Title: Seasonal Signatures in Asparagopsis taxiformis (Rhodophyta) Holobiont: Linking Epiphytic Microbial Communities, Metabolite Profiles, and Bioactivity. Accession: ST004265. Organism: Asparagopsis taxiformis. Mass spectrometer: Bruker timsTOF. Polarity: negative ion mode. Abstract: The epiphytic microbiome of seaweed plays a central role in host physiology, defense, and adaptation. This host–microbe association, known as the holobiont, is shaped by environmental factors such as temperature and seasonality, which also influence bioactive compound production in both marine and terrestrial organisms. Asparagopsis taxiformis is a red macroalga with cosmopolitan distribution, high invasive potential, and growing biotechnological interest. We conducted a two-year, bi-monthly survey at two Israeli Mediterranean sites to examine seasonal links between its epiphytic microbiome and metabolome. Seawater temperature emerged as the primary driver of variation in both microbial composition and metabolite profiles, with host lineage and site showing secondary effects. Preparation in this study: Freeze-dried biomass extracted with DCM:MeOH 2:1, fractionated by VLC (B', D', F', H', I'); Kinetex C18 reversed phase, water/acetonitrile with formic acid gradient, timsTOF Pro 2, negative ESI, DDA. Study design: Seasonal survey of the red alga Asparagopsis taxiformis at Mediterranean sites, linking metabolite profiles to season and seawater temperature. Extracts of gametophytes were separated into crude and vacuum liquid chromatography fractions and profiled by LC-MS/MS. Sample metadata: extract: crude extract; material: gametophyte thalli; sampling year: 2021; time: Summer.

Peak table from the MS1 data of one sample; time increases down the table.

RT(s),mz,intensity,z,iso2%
400,371.0724,2.3e3,-,-
400,335.2233,2.0e3,-,-
400,260.8745,1.8e3,-,-
400,385.1663,1.7e3,-,-
401,242.7495,2.0e3,-,-
401,160.8431,1.9e3,-,-
401,467.0904,1.2e3,-,-
402,334.2064,3.2e3,-,-
402,293.2125,2.6e3,-,-
403,317.2125,4.7e3,-,-
403,305.1410,2.7e3,-,-
403,162.9602,1.7e3,-,-
405,633.4657,5.1e3,-,-
405,625.4739,4.6e3,-,-
405,271.2282,4.2e3,-,-
405,400.8682,2.2e3,-,-
405,553.2694,1.9e3,-,-
406,214.8938,4.2e3,-,-
406,212.8962,2.9e3,-,-
406,100.9858,1.6e3,-,-
407,188.9052,2.8e3,-,-
407,228.8133,1.5e3,-,-
409,312.9144,2.0e3,-,-
409,166.9576,1.4e3,-,-
410,258.8433,5.4e3,-,-
410,206.9502,4.3e3,-,-
410,253.2176,3.8e3,-,-
410,824.4103,3.5e3,-,-
410,826.4093,3.0e3,-,-
410,822.4121,1.9e3,-,-
411,260.8415,2.9e3,-,-
411,256.8455,2.6e3,-,-
411,267.1971,2.5e3,-,-
411,310.8778,1.1e3,-,-
412,334.8964,4.3e3,-,-
412,294.9040,3.9e3,-,-
412,204.9135,1.9e3,-,-
413,122.9677,5.0e3,-,-
413,262.8795,4.1e3,-,-
413,360.2220,2.4e3,-,-
413,400.8682,2.2e3,-,-
413,140.9784,2.0e3,-,-
414,594.9638,4.2e3,-,-
414,485.2758,3.7e3,-,-
414,260.1952,2.4e3,-,-
415,295.2283,5.0e3,-,-
415,284.8406,4.2e3,-,-
415,141.0170,1.7e3,-,-
415,366.7462,1.2e3,-,-
417,288.8362,3.4e3,-,-
418,351.1612,2.3e3,-,-
418,315.1971,2.2e3,-,-
418,304.8317,1.8e3,-,-
418,172.8431,1.3e3,-,-
422,705.2132,2.8e3,-,-
422,637.2876,2.3e3,-,-
423,639.2415,5.1e3,-,-
423,305.2156,4.3e3,-,-
426,505.2555,4.0e3,-,-
426,144.9649,1.3e3,-,-
427,285.2437,2.5e3,-,-
428,182.8253,4.5e3,-,-
428,719.3096,2.9e3,-,-
428,180.8267,2.1e3,-,-
430,319.2284,5.4e3,-,-
430,531.3181,4.5e3,-,-
430,335.2234,1.6e3,-,-
430,230.8120,1.2e3,-,-
431,297.2440,4.8e3,-,-
431,581.3012,1.8e3,-,-
432,312.2548,3.0e3,-,-
432,618.4911,3.0e3,-,-
432,620.4889,2.8e3,-,-
432,487.2910,1.8e3,-,-
433,235.1346,2.3e3,-,-
433,312.9146,1.4e3,-,-
434,400.8686,1.5e3,-,-
436,441.2535,5.3e3,-,-
436,271.2282,3.8e3,-,-
436,445.1252,2.8e3,-,-
436,162.9606,1.7e3,-,-
437,605.3555,4.1e3,-,-
437,467.1067,3.5e3,-,-
437,355.2495,2.4e3,-,-
438,485.2790,2.5e3,-,-
438,459.2756,2.2e3,-,-
438,260.8745,1.7e3,-,-
439,326.2710,5.2e3,-,-
439,653.3221,3.6e3,-,-
439,509.2893,2.9e3,-,-
439,500.2785,2.2e3,-,-
439,218.8312,1.4e3,-,-
440,413.3391,2.7e3,-,-
440,144.9647,1.4e3,-,-
442,588.3307,3.6e3,-,-
442,291.1646,2.3e3,-,-
444,602.3467,4.7e3,-,-
444,411.2754,3.3e3,-,-
444,697.3399,2.3e3,-,-
445,172.8431,1.4e3,-,-
446,537.3069,1.7e3,-,-
448,827.4933,1.4e3,-,-
449,653.3020,2.8e3,-,-
449,397.2378,2.4e3,-,-
450,583.3163,4.2e3,-,-
450,285.2076,3.1e3,-,-
450,253.2179,1.7e3,-,-
452,489.3074,5.4e3,-,-
452,549.3288,4.1e3,-,-
452,515.4070,3.3e3,-,-
452,501.3917,2.8e3,-,-
452,535.3131,2.7e3,-,-
452,141.0173,1.5e3,-,-
453,679.3919,1.7e3,-,-
453,285.2441,1.5e3,-,-
454,606.9981,3.1e3,-,-
454,100.9859,1.2e3,-,-
455,485.2904,2.6e3,-,-
456,331.2283,1.8e3,-,-
456,452.2789,1.6e3,-,-
457,145.0507,2.3e3,-,-
457,283.2284,2.3e3,-,-
457,366.1663,1.3e3,-,-
458,447.1398,3.3e3,-,-
458,354.3016,3.0e3,-,-
458,478.2941,1.9e3,-,-
458,276.7997,1.8e3,-,-
459,469.1226,3.6e3,-,-
460,381.2322,5.3e3,-,-
460,340.2863,3.7e3,-,-
461,657.3861,3.4e3,-,-
462,554.3472,2.2e3,-,-
462,540.3301,2.0e3,-,-
462,905.4920,1.6e3,-,-
462,134.8947,1.2e3,-,-
464,377.2465,3.9e3,-,-
465,182.8250,1.9e3,-,-
466,580.3621,2.5e3,-,-
466,566.3470,2.2e3,-,-
466,539.3237,2.0e3,-,-
467,321.2105,3.3e3,-,-
469,753.3286,2.8e3,-,-
469,463.3074,2.3e3,-,-
470,263.1652,2.4e3,-,-
470,321.2438,2.3e3,-,-
471,368.3171,5.4e3,-,-
471,413.2911,3.4e3,-,-
471,172.9108,1.2e3,-,-
472,487.3067,4.0e3,-,-
473,233.1549,4.2e3,-,-
474,903.4781,1.9e3,-,-
476,366.7471,1.9e3,-,-
477,299.2021,2.2e3,-,-
477,609.0140,1.6e3,-,-
478,639.3938,3.1e3,-,-
478,919.5077,1.5e3,-,-
479,887.4825,4.7e3,1,-
479,253.0930,2.9e3,-,-
481,571.2512,4.0e3,-,-
481,529.2974,3.2e3,-,-
481,535.2864,3.2e3,-,-
481,439.3066,2.4e3,-,-
481,364.7490,1.8e3,-,-
481,141.0170,1.3e3,-,-
482,351.7807,4.5e3,-,-
482,353.7782,4.2e3,-,-
482,172.8431,2.0e3,-,-
482,489.1912,1.2e3,-,-
483,623.3204,4.7e3,-,-
483,288.2265,4.6e3,-,-
483,366.1658,2.0e3,-,-
483,463.2989,1.8e3,-,-
486,271.2278,1.1e3,-,-
488,889.4954,2.2e3,-,-
489,323.1996,4.6e3,-,-
489,637.3362,3.2e3,-,-
491,871.4871,4.8e3,1,-
491,672.4146,1.8e3,-,-
492,903.5131,3.0e3,1,-
493,295.1894,4.7e3,-,-
493,403.0046,3.8e3,-,-
493,701.5936,2.2e3,-,-
493,309.2054,2.1e3,-,-
494,172.9106,4.4e3,-,-
494,571.0214,3.2e3,-,-
496,666.0587,4.9e3,-,-
496,395.2801,4.1e3,-,-
496,443.1416,1.7e3,-,-
497,221.1546,1.5e3,-,-
497,134.9731,1.3e3,-,-
498,244.2002,1.6e3,-,-
501,265.2178,2.0e3,-,-
502,429.2472,1.4e3,-,-
503,905.5272,1.8e3,-,-
504,316.7453,1.2e3,-,-
505,493.3563,4.4e3,-,-
507,354.2254,3.7e3,-,-
508,583.5123,5.0e3,-,-
508,321.2053,3.4e3,-,-
508,559.4219,3.1e3,-,-
